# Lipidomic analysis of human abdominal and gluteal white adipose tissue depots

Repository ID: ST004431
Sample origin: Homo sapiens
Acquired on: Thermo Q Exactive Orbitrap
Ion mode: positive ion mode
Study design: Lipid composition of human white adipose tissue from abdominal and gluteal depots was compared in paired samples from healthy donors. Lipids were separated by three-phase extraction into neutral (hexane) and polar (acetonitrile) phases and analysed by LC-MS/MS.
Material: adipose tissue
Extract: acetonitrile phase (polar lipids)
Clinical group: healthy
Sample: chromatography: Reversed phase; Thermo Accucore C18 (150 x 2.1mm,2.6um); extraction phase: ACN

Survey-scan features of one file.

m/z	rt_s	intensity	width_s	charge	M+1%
309.2273	91	1.7e5	35	-	-
326.3062	91	1.0e5	13	-	-
336.2540	91	8.6e4	13	-	-
459.3569	93	5.2e5	11	1	27
291.1953	93	2.0e5	24	-	-
339.2172	93	1.8e5	13	-	-
313.2377	93	1.4e5	24	-	-
439.8164	93	9.7e4	27	-	-
311.8691	93	8.3e4	118	-	-
286.2746	93	6.8e4	27	-	-
312.2649	96	2.3e5	8	-	-
418.8810	96	1.0e5	107	-	-
332.2801	98	2.7e5	13	-	-
342.3009	98	2.6e5	35	1	15
265.2169	98	2.3e5	13	-	-
312.2538	98	1.9e5	13	-	-
293.1754	98	1.7e5	8	-	-
390.3389	98	1.6e5	13	-	-
319.2251	98	1.4e5	30	-	-
350.8931	98	1.3e5	118	-	-
384.3478	98	1.3e5	13	-	-
314.3059	98	1.3e5	19	-	-
442.1255	98	6.0e4	11	-	-
686.4972	98	5.8e4	121	-	-
493.1236	98	5.8e4	11	-	-
379.9175	98	4.8e4	21	-	-
616.1781	101	3.1e5	13	1	37
332.2609	101	3.1e5	11	-	-
353.2693	101	1.6e5	35	-	-
390.3209	101	1.5e5	13	-	-
298.2745	101	1.4e5	22	-	-
398.3275	101	1.4e5	43	-	-
305.9127	101	1.3e5	126	-	-
648.3865	101	1.2e5	11	-	-
483.8432	101	1.1e5	27	-	-
309.2424	101	1.0e5	27	-	-
417.8035	101	9.1e4	121	-	-
477.0975	101	8.9e4	118	-	-
261.2216	101	6.2e4	16	-	-
280.2359	101	5.6e4	54	-	-
412.3430	101	4.7e4	32	-	-
302.2711	104	3.5e5	11	-	-
323.2588	104	8.8e4	43	-	-
352.3221	104	7.4e4	30	-	-
326.2335	104	6.2e4	62	-	-
291.2327	104	6.1e4	27	-	-
774.5506	104	5.1e4	29	-	-
404.8200	104	4.6e4	62	-	-
344.3166	107	1.7e5	27	-	-
358.3324	107	1.6e5	11	-	-
334.7645	107	5.2e4	46	-	-
367.2846	107	4.2e4	24	-	-
280.2642	109	2.7e5	11	-	-
362.3274	109	2.6e5	19	1	15
320.2567	109	2.1e5	13	-	-
416.2687	109	1.7e5	11	-	-
542.3258	109	1.4e5	13	-	-
572.4373	109	7.0e4	11	-	-
280.8909	109	5.4e4	121	-	-
512.4172	112	4.5e5	13	1	27
504.3214	112	3.5e5	8	-	-
548.3477	112	3.5e5	8	-	-
460.2950	112	3.2e5	11	-	-
592.3741	112	2.8e5	11	-	-
415.3905	112	2.7e5	13	-	-
336.3116	112	2.5e5	13	-	-
372.3115	112	1.1e5	48	-	-
528.4118	112	1.1e5	11	-	-
363.3111	112	1.1e5	16	-	-
425.3676	112	8.2e4	11	-	-
430.3902	112	8.1e4	16	-	-
337.2745	112	7.5e4	65	-	-
263.2374	112	6.9e4	115	-	-
557.4464	112	6.8e4	19	-	-
510.3915	112	4.2e4	51	-	-
579.9301	112	4.2e4	21	-	-
420.3846	115	5.2e5	11	-	-
371.3276	115	5.2e5	16	-	-
255.2325	115	2.5e5	24	-	-
344.2979	115	1.0e5	11	-	-
346.8809	115	8.8e4	123	-	-
369.3008	115	8.1e4	19	-	-
453.3449	115	7.4e4	40	-	-
520.3334	115	5.7e4	48	-	-
305.2476	115	5.7e4	67	-	-
532.3860	115	4.9e4	24	-	-
335.2576	115	4.8e4	43	-	-
446.3492	115	4.6e4	46	-	-
273.1856	117	3.9e5	11	-	-
484.3857	117	1.1e5	13	-	-
284.2955	117	9.3e4	11	-	-
333.2411	117	7.2e4	40	-	-
332.2803	120	1.7e5	21	-	-
370.2960	120	1.5e5	11	-	-
440.3598	120	9.8e4	16	-	-
444.3333	120	9.3e4	13	-	-
261.1121	120	4.1e4	62	-	-
435.8713	120	3.7e4	16	-	-
344.2439	120	3.3e4	35	-	-
352.3067	123	2.0e5	13	-	-
